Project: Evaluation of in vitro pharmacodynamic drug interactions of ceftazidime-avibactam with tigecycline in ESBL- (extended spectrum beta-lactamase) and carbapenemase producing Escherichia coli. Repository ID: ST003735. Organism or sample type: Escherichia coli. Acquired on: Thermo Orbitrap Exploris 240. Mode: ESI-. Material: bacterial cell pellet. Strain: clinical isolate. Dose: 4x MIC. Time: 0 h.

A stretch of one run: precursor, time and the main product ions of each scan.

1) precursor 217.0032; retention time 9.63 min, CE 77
174.993 : 28
62.917 : 7
59.014 : 100
51.980 : 7

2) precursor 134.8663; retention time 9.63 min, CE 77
134.866 : 100
119.704 : 2

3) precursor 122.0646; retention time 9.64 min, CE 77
122.065 : 25
95.119 : 8
94.030 : 6
76.031 : 100
61.988 : 41

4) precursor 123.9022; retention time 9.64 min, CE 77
123.902 : 100
97.621 : 3
94.030 : 4
49.434 : 3
41.686 : 3

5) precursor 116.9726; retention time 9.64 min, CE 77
99.926 : 100
93.056 : 44
59.014 : 47

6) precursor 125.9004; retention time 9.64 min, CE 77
125.900 : 100
103.569 : 4
95.473 : 4
95.242 : 4
74.715 : 5
62.852 : 4
59.752 : 4
53.289 : 4
48.884 : 4

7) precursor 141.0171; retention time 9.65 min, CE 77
141.017 : 1
59.014 : 100

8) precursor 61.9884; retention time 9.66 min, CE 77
61.988 : 100
45.994 : 7

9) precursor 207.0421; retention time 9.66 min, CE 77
194.785 : 7
144.989 : 8
142.888 : 8
122.065 : 14
61.988 : 100

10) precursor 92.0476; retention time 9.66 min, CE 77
92.048 : 100
69.114 : 8
65.015 : 15
59.347 : 11
54.571 : 9
43.220 : 8
40.797 : 7

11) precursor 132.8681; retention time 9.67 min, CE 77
132.868 : 100
79.892 : 2
55.499 : 2
44.866 : 2
42.695 : 2

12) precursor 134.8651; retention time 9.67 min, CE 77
134.866 : 100
98.752 : 2
79.154 : 2
47.613 : 2
41.180 : 2

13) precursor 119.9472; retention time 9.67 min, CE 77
92.861 : 4
61.988 : 100

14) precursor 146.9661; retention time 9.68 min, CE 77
61.988 : 100
45.994 : 4

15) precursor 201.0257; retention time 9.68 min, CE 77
201.026 : 5
157.036 : 6
113.915 : 2
79.010 : 2
59.014 : 100

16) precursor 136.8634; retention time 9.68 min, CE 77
136.863 : 100
94.981 : 6
76.970 : 6
60.038 : 5

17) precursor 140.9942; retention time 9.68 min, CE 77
59.014 : 100

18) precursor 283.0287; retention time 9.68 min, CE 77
201.025 : 84
84.918 : 26
59.014 : 100

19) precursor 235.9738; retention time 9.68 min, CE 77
168.140 : 15
126.156 : 16
63.962 : 16
59.014 : 100

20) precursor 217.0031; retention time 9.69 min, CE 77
176.950 : 11
174.993 : 37
117.490 : 8
73.455 : 9
70.436 : 8
59.014 : 100
58.465 : 8
54.165 : 9

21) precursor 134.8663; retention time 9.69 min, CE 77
134.866 : 100
105.919 : 2
72.468 : 2
65.404 : 2
51.069 : 2
44.782 : 2
42.398 : 2

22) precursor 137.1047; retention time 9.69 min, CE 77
137.105 : 100
58.429 : 10
58.278 : 11
41.221 : 10
40.184 : 11

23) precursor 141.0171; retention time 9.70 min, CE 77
141.017 : 1
59.014 : 100

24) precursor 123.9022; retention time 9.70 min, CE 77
123.902 : 100
105.876 : 3
94.030 : 3
45.036 : 3
41.999 : 3

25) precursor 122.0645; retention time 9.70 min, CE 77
122.065 : 21
94.030 : 10
76.032 : 100
74.085 : 7
61.988 : 43

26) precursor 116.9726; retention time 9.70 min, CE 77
99.926 : 100
88.392 : 34
85.453 : 37
80.165 : 34

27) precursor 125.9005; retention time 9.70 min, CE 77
125.900 : 100
118.358 : 6
82.638 : 6
56.853 : 6

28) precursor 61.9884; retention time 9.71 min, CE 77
61.988 : 100
45.994 : 7

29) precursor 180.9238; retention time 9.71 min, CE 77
180.925 : 18
83.025 : 100
75.503 : 14
54.164 : 11
53.365 : 12

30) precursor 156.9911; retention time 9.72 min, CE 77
153.201 : 4
112.923 : 8
59.014 : 100
45.058 : 4

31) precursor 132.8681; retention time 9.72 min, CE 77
132.868 : 100

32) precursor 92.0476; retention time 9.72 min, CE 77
92.048 : 100
65.015 : 12
56.239 : 9

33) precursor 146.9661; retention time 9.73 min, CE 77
146.966 : 1
61.988 : 100
45.994 : 4

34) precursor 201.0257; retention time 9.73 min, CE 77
201.026 : 6
157.037 : 6
144.410 : 3
108.640 : 2
60.467 : 3
59.014 : 100
53.178 : 3
50.304 : 3

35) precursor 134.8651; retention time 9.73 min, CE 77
134.866 : 100
132.550 : 1
128.458 : 1
121.026 : 1
107.232 : 1
95.435 : 2
58.649 : 2
50.612 : 1
49.463 : 2

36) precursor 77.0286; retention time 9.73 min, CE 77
77.029 : 100
72.310 : 5
60.640 : 4
54.234 : 6

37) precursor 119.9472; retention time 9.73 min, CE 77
116.833 : 4
114.295 : 4
65.632 : 5
61.988 : 100
50.932 : 4
44.523 : 5

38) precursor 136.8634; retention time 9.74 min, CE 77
136.863 : 100
93.659 : 4
85.546 : 5
78.031 : 5
65.604 : 4
60.127 : 5
45.220 : 5

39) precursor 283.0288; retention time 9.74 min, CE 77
201.027 : 44
100.967 : 25
59.014 : 100
52.984 : 24

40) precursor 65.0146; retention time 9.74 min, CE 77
65.015 : 100
54.936 : 8

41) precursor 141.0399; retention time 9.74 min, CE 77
59.014 : 100

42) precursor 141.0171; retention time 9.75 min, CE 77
59.014 : 100

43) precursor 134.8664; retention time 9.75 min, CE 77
134.866 : 100
112.857 : 2
111.350 : 2
90.267 : 2
82.846 : 2
57.231 : 2
52.435 : 2

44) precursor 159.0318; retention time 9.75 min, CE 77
136.817 : 6
136.141 : 6
116.929 : 38
114.949 : 14
99.926 : 21
77.029 : 100
66.013 : 8
61.988 : 9
59.014 : 20
51.051 : 6

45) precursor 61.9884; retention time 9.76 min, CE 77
61.988 : 100
45.994 : 6

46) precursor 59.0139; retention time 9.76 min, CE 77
59.014 : 100

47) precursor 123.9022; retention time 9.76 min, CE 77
123.902 : 100
84.196 : 3
83.735 : 4
72.122 : 4
46.876 : 3
46.105 : 3
41.410 : 3

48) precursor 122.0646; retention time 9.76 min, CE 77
122.065 : 18
94.031 : 9
93.029 : 5
76.032 : 100
61.988 : 47
51.956 : 8

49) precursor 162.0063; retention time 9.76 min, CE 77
146.406 : 10
135.596 : 10
61.988 : 100
53.434 : 9
52.025 : 10
46.407 : 10

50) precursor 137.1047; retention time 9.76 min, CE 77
137.105 : 100
109.874 : 10
94.981 : 10
54.978 : 10

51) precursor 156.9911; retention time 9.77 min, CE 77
112.923 : 7
62.092 : 5
59.014 : 100

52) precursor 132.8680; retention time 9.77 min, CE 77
132.868 : 100
130.284 : 1
97.847 : 2
72.669 : 2

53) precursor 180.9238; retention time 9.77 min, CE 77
98.765 : 19
95.428 : 15
95.367 : 14
90.335 : 15
83.025 : 100
81.469 : 17
77.324 : 13
77.208 : 16
71.716 : 18
44.551 : 14

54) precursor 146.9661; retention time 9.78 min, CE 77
146.966 : 1
61.988 : 100
45.994 : 4

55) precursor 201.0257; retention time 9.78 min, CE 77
201.027 : 5
157.036 : 6
126.132 : 3
59.014 : 100
58.026 : 2

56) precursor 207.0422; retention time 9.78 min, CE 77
122.065 : 11
97.319 : 5
82.607 : 5
82.202 : 6
80.383 : 6
68.400 : 6
61.988 : 100
60.027 : 6
51.200 : 6
49.859 : 5

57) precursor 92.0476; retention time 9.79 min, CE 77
92.048 : 100
76.651 : 9
71.207 : 8
67.555 : 10
65.015 : 18

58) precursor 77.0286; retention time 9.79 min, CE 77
77.029 : 100

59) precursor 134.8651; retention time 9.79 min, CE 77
134.866 : 100
117.053 : 2
112.006 : 2
83.018 : 2
73.984 : 2

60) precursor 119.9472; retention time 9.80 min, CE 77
115.011 : 5
61.989 : 100
49.038 : 4

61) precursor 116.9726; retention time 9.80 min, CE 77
106.092 : 22
99.926 : 100
94.116 : 27

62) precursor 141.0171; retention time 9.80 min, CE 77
59.014 : 100

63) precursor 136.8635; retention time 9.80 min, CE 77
136.863 : 100
93.047 : 6
76.971 : 6

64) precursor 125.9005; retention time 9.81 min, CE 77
125.900 : 100
110.806 : 4
84.215 : 4
78.813 : 4
60.785 : 4
49.885 : 4
41.602 : 4
41.236 : 4

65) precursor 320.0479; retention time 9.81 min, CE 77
221.006 : 74
179.875 : 71
174.001 : 64
61.989 : 100

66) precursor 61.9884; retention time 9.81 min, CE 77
61.988 : 100
45.994 : 7

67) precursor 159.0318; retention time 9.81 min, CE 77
116.929 : 28
115.103 : 5
114.950 : 6
114.921 : 6
99.926 : 12
77.029 : 100
70.096 : 4
63.910 : 6
61.989 : 8
59.014 : 25
58.966 : 5

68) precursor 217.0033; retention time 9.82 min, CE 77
194.642 : 8
174.993 : 30
168.462 : 8
95.213 : 9
63.730 : 7
59.014 : 100
49.187 : 9

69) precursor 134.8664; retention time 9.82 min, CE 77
134.866 : 100
106.872 : 2
102.925 : 2
50.047 : 2

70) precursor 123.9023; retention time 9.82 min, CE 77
123.902 : 100
91.078 : 3
76.377 : 3
64.733 : 3
54.750 : 4
50.544 : 3
48.578 : 4
41.269 : 4

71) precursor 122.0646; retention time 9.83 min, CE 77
122.065 : 18
76.032 : 100
61.988 : 66

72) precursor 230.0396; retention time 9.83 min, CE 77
145.063 : 17
104.972 : 6
69.033 : 6
61.988 : 100

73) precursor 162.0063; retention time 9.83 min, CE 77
69.163 : 21
61.988 : 100
60.026 : 19
58.199 : 18
50.391 : 20
42.967 : 17

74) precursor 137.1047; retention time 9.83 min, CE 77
137.105 : 100
94.980 : 11
76.970 : 14
